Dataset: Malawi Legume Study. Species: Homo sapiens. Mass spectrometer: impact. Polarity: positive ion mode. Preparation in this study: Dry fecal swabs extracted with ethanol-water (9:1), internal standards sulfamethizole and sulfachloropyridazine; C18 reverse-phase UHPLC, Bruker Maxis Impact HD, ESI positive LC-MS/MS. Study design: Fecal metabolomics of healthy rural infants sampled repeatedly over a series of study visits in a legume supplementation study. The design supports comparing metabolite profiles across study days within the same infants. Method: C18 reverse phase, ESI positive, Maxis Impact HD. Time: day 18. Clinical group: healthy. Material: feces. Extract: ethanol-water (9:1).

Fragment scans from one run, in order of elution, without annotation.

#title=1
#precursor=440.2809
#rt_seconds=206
[166.0871,452]
[168.0753,410]
[177.0549,381]
[187.1421,381]
[215.0141,367]
[221.1443,381]
[226.1576,395]
[249.0600,353]
[255.1509,452]
[265.1046,381]
[267.0807,621]
[268.9049,367]
[271.1353,466]
[357.0564,452]
[423.7210,395]
[437.2093,494]
[438.2670,381]
[440.2778,9999]

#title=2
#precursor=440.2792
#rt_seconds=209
[129.0611,310]
[177.0542,803]
[203.9715,301]
[211.1252,319]
[215.0133,365]
[218.0824,292]
[249.1326,292]
[253.0769,374]
[265.1538,392]
[278.1899,475]
[324.1917,438]
[325.8800,347]
[337.0927,365]
[386.4376,328]
[404.2632,392]
[409.0592,319]
[437.1756,356]
[440.2811,9999]

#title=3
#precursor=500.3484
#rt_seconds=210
[197.0887,926]
[207.1279,1086]
[235.1339,926]
[296.2114,991]
[307.1024,1118]
[315.1305,1086]
[346.2093,1022]
[354.2568,1022]
[373.1412,1341]
[393.6865,958]
[399.0705,991]
[424.4707,991]
[433.4984,926]
[437.2121,958]
[497.3519,926]
[498.2128,1054]
[498.3310,2076]
[500.3501,9999]

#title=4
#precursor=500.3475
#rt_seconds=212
[89.0583,543]
[130.0802,765]
[175.1585,523]
[180.1053,523]
[194.0502,745]
[196.1571,724]
[203.1364,583]
[205.1155,724]
[285.0609,684]
[371.1139,543]
[403.1164,704]
[406.1065,604]
[426.1875,644]
[429.6522,543]
[470.2263,825]
[497.2552,724]
[498.3215,1449]
[500.3474,9999]

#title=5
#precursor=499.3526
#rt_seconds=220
[124.0696,512]
[133.0854,1272]
[150.1375,601]
[215.1258,565]
[216.1331,512]
[217.1201,530]
[226.1696,601]
[248.1969,565]
[272.1214,707]
[296.2091,548]
[338.1111,689]
[348.1299,636]
[364.1275,601]
[375.1625,778]
[397.1627,583]
[480.3056,724]
[497.3789,1378]
[499.3533,9999]

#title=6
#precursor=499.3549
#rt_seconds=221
[89.0587,895]
[133.0874,410]
[161.0788,410]
[173.1301,345]
[175.1120,345]
[177.1082,485]
[223.1468,367]
[223.8386,464]
[239.1707,345]
[281.1668,431]
[297.6806,399]
[303.6805,345]
[316.8618,345]
[345.1604,345]
[357.1338,442]
[377.1371,399]
[402.1028,367]
[499.3506,9999]

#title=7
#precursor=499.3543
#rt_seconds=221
[133.0826,473]
[148.1119,584]
[215.0780,584]
[221.1163,487]
[292.1854,473]
[328.0282,612]
[362.1140,459]
[409.0441,570]
[438.0261,501]
[440.4229,487]
[441.4685,459]
[444.3463,473]
[446.3084,640]
[450.0112,473]
[464.2832,640]
[464.3212,445]
[497.3734,820]
[499.3505,9999]

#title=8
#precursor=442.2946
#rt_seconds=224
[102.0108,338]
[121.1018,592]
[150.0563,374]
[158.0939,362]
[191.0327,399]
[196.1145,350]
[197.0034,350]
[206.0549,374]
[247.0428,399]
[302.1252,435]
[348.0224,374]
[399.0699,507]
[405.2700,411]
[407.0489,386]
[417.6778,423]
[427.9679,386]
[430.1726,411]
[442.2960,9999]

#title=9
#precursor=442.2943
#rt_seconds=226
[140.0604,181]
[159.1152,184]
[191.1478,114]
[193.1309,144]
[220.1090,118]
[229.1125,114]
[240.1760,177]
[252.8340,133]
[274.1342,155]
[326.2148,210]
[338.9640,173]
[345.2029,129]
[373.4576,114]
[390.2227,122]
[396.3809,118]
[426.2998,133]
[428.0956,118]
[442.2950,9999]

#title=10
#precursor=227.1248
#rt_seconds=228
[86.0987,833]
[103.1232,1067]
[105.0331,2400]
[109.1000,1000]
[116.9454,933]
[161.0218,867]
[161.9073,833]
[176.0201,733]
[184.0382,1267]
[185.1018,1067]
[203.1319,867]
[204.0867,1033]
[206.0937,1000]
[211.0985,1000]
[215.0253,933]
[216.0689,1233]
[220.9767,800]
[227.1261,9999]

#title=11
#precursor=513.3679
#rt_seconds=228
[119.0887,743]
[126.0201,1064]
[147.1129,723]
[148.1075,783]
[166.0848,723]
[171.1214,683]
[213.1623,1485]
[227.1377,1144]
[326.2608,763]
[337.2522,1706]
[388.4322,843]
[390.0939,763]
[462.2672,6908]
[463.2679,1466]
[480.1864,702]
[480.2733,1727]
[511.3841,1024]
[513.3660,9999]

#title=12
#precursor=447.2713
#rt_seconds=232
[133.0659,6153]
[133.0872,6343]
[144.0855,6922]
[164.0684,9999]
[168.1008,5576]
[177.1025,5384]
[181.0388,5576]
[194.9838,6922]
[203.1428,5958]
[216.1089,7692]
[252.1591,8076]
[259.0377,7496]
[320.0662,5576]
[373.6751,5576]
[379.3018,6538]
[386.2501,6538]
[445.1949,5576]
[445.2918,5769]

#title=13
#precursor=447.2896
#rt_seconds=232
[129.1047,1064]
[212.0603,812]
[216.0240,840]
[289.2050,812]
[292.9391,952]
[297.2223,1008]
[306.1443,840]
[319.1264,952]
[323.1460,897]
[329.1804,1261]
[391.2480,1064]
[415.0371,952]
[435.7946,1261]
[444.1833,812]
[444.3224,840]
[445.2330,2492]
[445.2944,1036]
[447.2927,9999]

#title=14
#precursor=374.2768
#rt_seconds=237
[119.0872,437]
[133.1012,382]
[145.1001,649]
[147.1169,429]
[159.1176,607]
[161.1313,446]
[171.1153,604]
[173.1333,377]
[199.1489,543]
[213.1638,1283]
[227.1783,394]
[241.1942,377]
[245.1551,487]
[337.2511,493]
[355.2630,9999]
[356.2658,2724]
[357.2697,459]
[374.2752,688]

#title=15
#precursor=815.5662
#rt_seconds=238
[163.1094,718]
[180.0999,654]
[185.1404,925]
[199.1484,1356]
[252.9618,686]
[325.2546,1531]
[335.2362,718]
[353.2458,1738]
[355.2620,2712]
[356.2616,1116]
[371.2566,5292]
[372.2598,1307]
[373.2374,1069]
[373.2741,718]
[389.2719,5229]
[390.2722,973]
[407.2805,9999]
[408.2821,3269]

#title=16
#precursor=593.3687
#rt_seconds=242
[133.0848,428]
[164.0763,330]
[177.1117,407]
[180.1002,202]
[210.1175,306]
[211.1204,370]
[225.1410,220]
[283.1440,449]
[343.1645,9999]
[344.1691,2793]
[345.1733,691]
[466.2333,627]
[467.2377,483]
[591.3172,4929]

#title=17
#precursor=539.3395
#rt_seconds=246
[80.0548,2243]
[89.0610,2937]
[102.0669,2112]
[133.0849,5346]
[148.0588,3994]
[178.1166,1749]
[199.1491,1584]
[211.1545,1947]
[223.1421,1683]
[227.1456,1551]
[337.2522,6137]
[484.3080,9999]
[485.3134,2507]
[502.3201,3464]
[503.3227,2541]
[520.3323,3200]
[537.2963,2409]
[537.4910,2046]

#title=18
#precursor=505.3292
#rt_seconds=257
[80.0543,688]
[89.0593,3047]
[102.0684,1727]
[131.0700,674]
[133.0844,3637]
[143.0683,871]
[144.0735,1727]
[146.0907,1966]
[177.1086,941]
[188.1065,1025]
[199.1259,773]
[218.0969,787]
[221.1385,1152]
[232.1279,773]
[271.1460,983]
[463.2255,674]
[477.2248,702]
[505.3299,9999]

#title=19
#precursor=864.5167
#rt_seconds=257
[80.0524,1877]
[87.0415,2141]
[89.0583,6479]
[124.0789,2463]
[131.0662,1378]
[133.0848,9999]
[175.1004,1642]
[177.1086,4282]
[199.1209,2405]
[210.1206,1612]
[219.1188,1525]
[221.1334,1437]
[243.1511,2463]
[265.1636,3606]
[287.1707,1612]
[295.8608,1495]
[857.7620,1466]
[861.4956,1700]

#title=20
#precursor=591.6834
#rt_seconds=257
[80.0539,2431]
[87.0430,1900]
[89.0583,8280]
[102.0668,3962]
[124.0795,3945]
[133.0844,9999]
[144.0750,1594]
[146.0923,3093]
[155.0986,1446]
[166.0882,1920]
[168.1054,1537]
[177.1101,5786]
[188.1013,1653]
[221.1362,2573]
[232.1263,1219]
[343.1624,3750]
[344.1667,1196]
[589.2998,1340]

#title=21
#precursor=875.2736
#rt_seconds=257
[89.0564,1799]
[90.0639,1190]
[111.0740,1507]
[115.0730,1799]
[124.0785,1534]
[133.0850,9999]
[144.0748,1931]
[168.1027,3200]
[177.1097,4550]
[212.1318,1852]
[221.1409,1745]
[234.1326,1243]
[239.1360,1376]
[243.1497,2805]
[309.1826,1217]
[315.1993,1455]
[429.2531,1190]
[723.2021,1111]

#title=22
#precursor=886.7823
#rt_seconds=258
[80.0530,1755]
[89.0568,2445]
[102.0672,1379]
[133.0841,9999]
[137.0648,1411]
[146.0905,3134]
[177.1098,6489]
[210.1201,2477]
[254.1270,1222]
[287.1806,1817]
[341.9008,1285]
[351.1972,1222]
[353.2151,1317]
[473.2728,1317]
[479.2414,1348]
[883.7748,2037]
[885.0126,1222]
[885.2521,1755]

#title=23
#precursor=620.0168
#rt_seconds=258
[89.0588,9999]
[124.0777,2370]
[133.0843,9589]
[144.0766,3288]
[146.0929,1788]
[155.0980,1813]
[166.0885,4101]
[177.1097,5414]
[188.1015,4143]
[221.1355,2370]
[245.9321,2207]
[247.9267,1969]
[254.1423,1788]
[287.9444,2445]
[393.9645,1936]
[475.9885,1936]
[477.9876,2715]
[540.0016,5551]

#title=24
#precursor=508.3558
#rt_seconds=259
[80.0513,2790]
[89.0573,9999]
[100.0738,1493]
[102.0666,4480]
[111.0674,1532]
[124.0799,6855]
[133.0836,8681]
[146.0929,7485]
[155.0950,1944]
[168.1056,1788]
[175.0992,2082]
[177.1099,6835]
[454.3296,3752]
[472.3327,2102]
[491.3494,1886]
[505.3308,4087]
[506.3396,9350]
[508.3566,2141]

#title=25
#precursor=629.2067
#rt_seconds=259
[80.0528,1681]
[89.0584,9999]
[102.0649,1769]
[124.0784,2254]
[133.0835,8886]
[144.0752,3008]
[146.0925,1440]
[155.1004,1389]
[166.0882,3139]
[168.1068,1200]
[177.1099,5288]
[188.1022,3095]
[210.1136,1705]
[221.1331,3379]
[232.1252,2041]
[254.1409,1560]
[265.1595,1983]
[276.1503,1415]

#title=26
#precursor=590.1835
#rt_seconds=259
[80.0526,2306]
[87.0429,1691]
[89.0583,8368]
[102.0662,2707]
[124.0791,3342]
[133.0841,9999]
[146.0920,1865]
[155.0972,1892]
[168.1051,1216]
[177.1091,5454]
[188.1033,1143]
[221.1348,2306]
[343.1595,7089]
[344.1655,2480]
[464.2169,1885]
[465.2201,1731]
[466.2193,1504]
[467.2343,1256]

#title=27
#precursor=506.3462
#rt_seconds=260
[80.0510,2222]
[89.0596,9999]
[102.0682,5017]
[124.0772,2375]
[131.0874,1991]
[133.0836,6090]
[146.0926,2184]
[149.0527,1991]
[155.0949,3104]
[168.1007,5285]
[177.1058,2528]
[199.1284,2260]
[245.1471,1953]
[446.2185,2375]
[470.3162,3104]
[489.3333,2986]
[503.3177,3104]
[504.3141,4059]

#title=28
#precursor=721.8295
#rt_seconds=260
[87.0428,2590]
[89.0580,9276]
[102.0671,2527]
[117.0864,1571]
[124.0774,3291]
[133.0838,9999]
[146.0927,4182]
[155.0926,1996]
[175.0925,1401]
[177.1114,4521]
[188.1017,2824]
[190.1174,1889]
[199.1181,2888]
[221.1364,4267]
[239.1456,1528]
[243.1439,2123]
[254.1411,1444]
[276.1519,1932]

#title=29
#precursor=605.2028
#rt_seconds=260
[80.0512,2090]
[87.0406,1600]
[89.0582,8222]
[102.0662,2036]
[117.0874,1243]
[124.0798,5795]
[133.0838,9999]
[146.0923,3278]
[168.1065,1492]
[177.1096,5712]
[178.1115,1025]
[190.1187,870]
[199.1224,2798]
[210.1136,1072]
[212.1295,925]
[221.1346,2649]
[243.1488,1780]
[301.1456,1033]

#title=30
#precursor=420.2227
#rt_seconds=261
[130.0635,1640]
[136.0713,348]
[164.0660,436]
[166.0825,2466]
[199.1420,477]
[234.1025,348]
[235.1201,832]
[278.1419,356]
[280.1162,485]
[291.1684,2976]
[292.1689,857]
[295.0872,485]
[295.1392,9999]
[296.1444,2619]
[297.1415,436]
[303.1662,1689]
[386.2592,477]
[405.2675,348]
